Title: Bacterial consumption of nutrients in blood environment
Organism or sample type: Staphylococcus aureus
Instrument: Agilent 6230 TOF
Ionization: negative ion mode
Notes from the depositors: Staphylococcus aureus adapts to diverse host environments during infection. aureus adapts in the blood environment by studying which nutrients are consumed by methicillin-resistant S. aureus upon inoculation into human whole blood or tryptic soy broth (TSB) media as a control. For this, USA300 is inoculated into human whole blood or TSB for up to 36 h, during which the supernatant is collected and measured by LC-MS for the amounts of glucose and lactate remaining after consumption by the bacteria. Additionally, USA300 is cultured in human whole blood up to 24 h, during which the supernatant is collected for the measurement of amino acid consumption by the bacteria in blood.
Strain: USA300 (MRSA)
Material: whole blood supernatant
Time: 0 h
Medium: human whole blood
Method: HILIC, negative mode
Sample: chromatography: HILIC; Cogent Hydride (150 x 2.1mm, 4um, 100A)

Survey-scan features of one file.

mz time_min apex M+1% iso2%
509.286 0.80 6.7e3 - -
546.308 0.80 6.4e3 - -
273.005 0.81 4.2e4 19 -
208.975 0.81 2.4e4 - -
264.925 0.81 1.5e4 - -
308.839 0.81 1.1e4 - -
483.993 0.81 1.0e4 - -
722.264 0.81 9.4e3 - -
238.995 0.81 8.2e3 - -
546.198 0.81 6.5e3 - -
1095.995 0.81 6.2e3 - -
341.033 0.83 2.9e4 - -
141.914 0.83 2.7e4 - -
499.001 0.83 2.5e4 - -
181.840 0.83 2.4e4 - -
500.000 0.83 1.5e4 - -
489.843 0.83 1.4e4 - -
1111.007 0.83 1.3e4 - -
284.990 0.83 1.1e4 - -
487.844 0.83 9.5e3 - -
260.939 0.83 9.4e3 - -
491.842 0.83 9.2e3 - -
513.999 0.83 8.4e3 - -
423.069 0.83 8.0e3 - -
413.985 0.83 7.5e3 - -
557.183 0.83 7.2e3 - -
512.009 0.83 6.3e3 - -
285.706 0.85 3.0e4 - -
393.050 0.85 2.7e4 - -
245.757 0.85 2.6e4 - -
287.703 0.85 2.6e4 - -
473.001 0.85 2.3e4 - -
218.787 0.85 2.3e4 - -
394.044 0.85 1.5e4 - -
433.061 0.85 1.4e4 - -
807.080 0.85 1.4e4 - -
283.709 0.85 1.2e4 - -
331.653 0.85 1.2e4 - -
484.080 0.85 1.1e4 - -
329.656 0.85 1.0e4 - -
296.685 0.85 9.1e3 - -
192.912 0.85 8.0e3 - -
423.998 0.85 7.9e3 - -
483.002 0.85 7.3e3 - -
299.684 0.85 7.0e3 - -
434.080 0.85 6.9e3 - -
389.920 0.85 6.6e3 - -
379.031 0.85 6.4e3 - -
303.679 0.86 2.6e4 - -
349.998 0.86 1.9e4 - -
216.790 0.86 1.5e4 - -
700.282 0.86 1.2e4 55 -
289.701 0.86 9.8e3 - -
198.814 0.86 8.7e3 - -
1038.000 0.86 8.4e3 - -
716.277 0.86 8.2e3 - -
514.897 0.86 7.8e3 - -
529.167 0.88 3.8e4 30 22
346.972 0.88 1.9e4 - -
348.954 0.88 1.8e4 - -
476.139 0.88 1.3e4 - -
270.746 0.88 1.0e4 - -
555.164 0.88 9.9e3 - -
200.813 0.88 9.5e3 - -
302.921 0.88 8.2e3 - -
303.758 0.88 7.7e3 - -
738.255 0.88 7.0e3 - -
510.252 0.89 4.0e4 34 -
288.915 0.89 2.7e4 - -
547.180 0.89 1.8e4 43 -
353.090 0.89 1.5e4 - -
342.037 0.89 8.3e3 - -
304.912 0.89 7.1e3 - -
201.806 0.91 3.1e4 - -
290.911 0.91 2.8e4 - -
444.114 0.91 2.3e4 - -
384.065 0.91 2.2e4 - -
382.068 0.91 2.2e4 - -
92.927 0.91 1.7e4 - -
94.924 0.91 1.2e4 - -
316.040 0.91 8.4e3 - -
265.852 0.91 7.4e3 - -
143.911 0.93 2.8e4 - -
800.244 0.93 1.1e4 - -
257.814 0.93 1.0e4 - -
735.448 0.93 9.9e3 - -
783.504 0.94 3.1e4 - -
781.487 0.94 2.9e4 - -
207.810 0.96 3.8e4 - -
211.800 0.96 3.0e4 - -
727.440 0.96 2.3e4 - -
651.404 0.98 4.2e4 - -
669.381 0.98 3.9e4 41 -
547.425 0.98 3.9e4 - -
170.941 0.98 3.7e4 - -
568.461 0.98 3.4e4 - -
459.321 0.98 3.3e4 - -
545.408 0.98 3.3e4 - -
513.258 0.98 3.3e4 - -
689.398 0.98 3.3e4 43 -
